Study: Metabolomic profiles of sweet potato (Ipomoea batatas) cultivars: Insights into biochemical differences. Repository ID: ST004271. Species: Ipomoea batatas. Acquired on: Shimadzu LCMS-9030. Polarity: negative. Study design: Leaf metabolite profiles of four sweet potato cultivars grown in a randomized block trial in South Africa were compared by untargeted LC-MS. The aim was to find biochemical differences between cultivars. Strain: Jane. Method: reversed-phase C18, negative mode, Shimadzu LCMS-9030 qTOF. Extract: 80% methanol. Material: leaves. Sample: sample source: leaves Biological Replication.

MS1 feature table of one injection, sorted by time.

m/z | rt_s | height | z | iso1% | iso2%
556.747 | 455 | 1.6e3 | - | - | -
483.196 | 455 | 1.1e3 | - | - | -
557.161 | 455 | 9.3e2 | - | - | -
557.906 | 455 | 8.8e2 | - | - | -
556.205 | 455 | 2.7e3 | - | - | -
482.006 | 455 | 2.2e3 | - | - | -
555.839 | 455 | 2.2e3 | - | - | -
556.448 | 455 | 2.1e3 | - | - | -
555.737 | 455 | 1.6e3 | - | - | -
481.770 | 455 | 1.4e3 | - | - | -
482.594 | 455 | 1.2e3 | - | - | -
482.490 | 455 | 1.2e3 | - | - | -
482.921 | 455 | 1.2e3 | - | - | -
445.865 | 455 | 1.1e3 | 3 | 110 | -
325.277 | 455 | 9.5e2 | - | - | -
579.189 | 455 | 8.9e2 | - | - | -
482.414 | 455 | 2.9e3 | - | - | -
327.183 | 455 | 2.2e3 | - | - | -
557.073 | 455 | 1.8e3 | - | - | -
556.942 | 455 | 1.2e3 | - | - | -
564.181 | 455 | 1.1e3 | - | - | -
556.499 | 455 | 1.1e3 | - | - | -
985.506 | 455 | 3.1e3 | 1 | 49 | 20
482.675 | 455 | 1.3e3 | - | - | -
557.392 | 455 | 1.2e3 | - | - | -
482.518 | 455 | 9.6e2 | - | - | -
565.139 | 455 | 9.0e2 | - | - | -
408.162 | 456 | 2.3e3 | - | - | -
446.347 | 456 | 2.1e3 | - | - | -
555.658 | 456 | 1.7e3 | - | - | -
556.721 | 456 | 1.5e3 | - | - | -
482.953 | 456 | 8.9e2 | - | - | -
556.023 | 456 | 2.4e3 | - | - | -
625.275 | 456 | 1.5e3 | - | - | -
482.750 | 456 | 1.5e3 | 1 | 51 | -
649.198 | 456 | 1.2e3 | - | - | -
482.777 | 456 | 1.5e3 | - | - | -
481.542 | 456 | 1.3e3 | - | - | -
555.508 | 456 | 1.3e3 | - | - | -
555.777 | 456 | 2.4e3 | - | - | -
